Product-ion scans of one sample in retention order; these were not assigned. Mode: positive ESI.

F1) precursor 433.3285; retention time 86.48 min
98.984|100
100.111|1
109.101|1
123.116|2
149.023|34
208.952|11
210.949|15
212.946|3
239.000|3

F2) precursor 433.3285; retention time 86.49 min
99.048|17
127.110|62
141.088|67
275.110|100
289.175|96
293.197|33
307.205|28
320.978|69
322.944|54
415.376|23

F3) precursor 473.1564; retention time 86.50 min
103.075|23
116.967|14
195.035|100
209.076|10
237.082|37
255.119|13
267.120|13
296.940|19
361.154|13
417.216|19

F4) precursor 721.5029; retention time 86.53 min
123.041|5
180.165|2
181.083|4
184.072|100
185.076|10
197.079|3
253.143|3
255.119|3
445.350|3
573.442|3

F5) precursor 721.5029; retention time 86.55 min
184.076|29
517.288|20
575.390|25
591.446|27
597.619|20
623.625|18
633.374|30
661.384|74
677.607|17
703.465|100

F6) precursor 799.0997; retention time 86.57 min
657.706|27
711.750|26
738.716|28
739.590|100
740.585|69
741.682|24
755.032|22
755.745|22
780.787|45
781.808|100

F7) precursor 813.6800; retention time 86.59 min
184.026|100
627.635|3
628.611|23
673.597|6
728.660|4
753.700|8
754.652|5
755.662|6
794.885|6
795.771|31

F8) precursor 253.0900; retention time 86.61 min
123.118|5
169.062|7
179.085|4
193.079|16
195.063|18
197.153|4
207.187|7
211.007|100
217.184|12
235.209|56

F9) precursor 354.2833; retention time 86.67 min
103.057|100
175.086|71
337.257|29

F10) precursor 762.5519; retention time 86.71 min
100.112|52
104.106|1
124.999|5
184.072|100
185.076|4
186.077|2
439.201|2
495.263|12
551.325|7
607.387|2

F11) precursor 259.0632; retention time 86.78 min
157.034|25
175.125|14
201.116|13
203.161|14
213.218|32
217.015|69
231.158|14
240.259|12
241.056|100
242.067|27

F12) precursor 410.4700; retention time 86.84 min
216.973|100
217.898|8
323.275|8
350.222|21
351.281|20
352.242|9
369.252|11
374.387|11
392.316|89
393.373|49

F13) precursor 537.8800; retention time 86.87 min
281.070|17
282.035|14
283.047|13
419.795|14
478.047|14
478.947|20
504.118|23
505.144|40
520.018|93
521.155|100

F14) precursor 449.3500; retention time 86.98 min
95.085|10
109.101|17
123.116|16
149.023|15
150.027|14
151.148|7
361.270|7
361.299|8
431.306|9
449.356|100

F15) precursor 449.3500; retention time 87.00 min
85.074|21
141.103|63
142.107|52
289.167|22
290.157|100
291.131|72
308.183|22
309.181|29
389.389|26
431.333|84

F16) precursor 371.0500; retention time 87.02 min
128.954|10
146.985|9
194.946|9
241.077|13
259.133|37
311.132|7
328.991|43
353.122|19
354.340|6
355.069|100

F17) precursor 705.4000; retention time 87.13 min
123.041|14
181.083|12
184.072|100
185.076|16
195.099|9
259.064|81
327.078|14
453.216|11
469.325|18
579.355|7

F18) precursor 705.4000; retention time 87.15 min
184.004|10
258.993|71
469.343|100
579.369|8
617.563|4
645.465|14
647.414|4
686.947|7
687.688|14
688.736|6

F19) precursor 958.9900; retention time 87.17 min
603.585|15
677.181|10
754.729|15
898.578|35
899.580|10
900.951|35
914.777|27
923.141|10
940.925|100
941.851|35

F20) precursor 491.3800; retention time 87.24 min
403.194|20
417.359|15
431.424|40
433.347|18
435.319|10
446.419|8
449.857|16
455.174|11
473.363|100
474.345|11

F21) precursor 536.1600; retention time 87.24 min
149.044|47
167.054|10
223.062|10
281.050|75
299.060|100
344.975|15
359.027|15
415.035|57
417.855|17
476.868|29

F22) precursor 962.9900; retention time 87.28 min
311.322|15
758.695|14
769.102|19
888.854|24
902.816|28
903.717|17
905.094|50
927.320|33
944.891|47
945.770|100

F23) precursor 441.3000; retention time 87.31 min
269.230|38
283.208|31
309.179|28
311.134|42
315.129|31
367.191|34
381.279|59
383.209|27
423.292|100
424.383|48

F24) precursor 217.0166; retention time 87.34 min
155.083|75
157.078|73
158.010|20
161.194|18
173.115|44
175.004|18
175.947|11
189.236|19
199.149|100
200.139|21

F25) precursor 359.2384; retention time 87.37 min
197.082|18
271.141|29
285.298|23
299.176|28
301.214|14
313.323|13
317.154|21
323.272|14
341.318|100
342.210|42

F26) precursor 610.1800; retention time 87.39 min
149.044|16
221.083|28
239.093|12
281.050|15
283.262|11
285.008|30
299.060|19
355.068|100
400.982|12
415.034|10

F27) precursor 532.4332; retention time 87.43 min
370.149|5
402.340|7
433.378|30
447.284|7
472.497|15
474.291|7
476.408|5
497.369|5
514.395|55
515.342|100

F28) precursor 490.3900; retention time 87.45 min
391.289|53
427.323|9
430.327|22
433.334|11
444.235|10
445.447|17
446.434|11
455.195|12
472.498|100
473.393|38

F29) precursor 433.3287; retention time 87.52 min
98.984|100
123.041|1
123.080|1
149.023|33
208.952|12
210.949|16
212.945|2
238.999|3
320.918|2
322.916|1

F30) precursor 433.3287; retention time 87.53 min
85.113|34
127.068|62
141.032|63
275.078|100
289.099|96
293.106|31
307.114|26
320.900|69
322.874|51
415.332|21

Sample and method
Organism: Mus musculus
Mass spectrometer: LTQ Orbitrap Velos
Study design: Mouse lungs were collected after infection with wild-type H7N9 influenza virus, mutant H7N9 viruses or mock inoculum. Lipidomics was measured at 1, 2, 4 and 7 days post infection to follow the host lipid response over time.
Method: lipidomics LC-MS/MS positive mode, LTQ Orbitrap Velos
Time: 7 days
Material: lung
Dataset: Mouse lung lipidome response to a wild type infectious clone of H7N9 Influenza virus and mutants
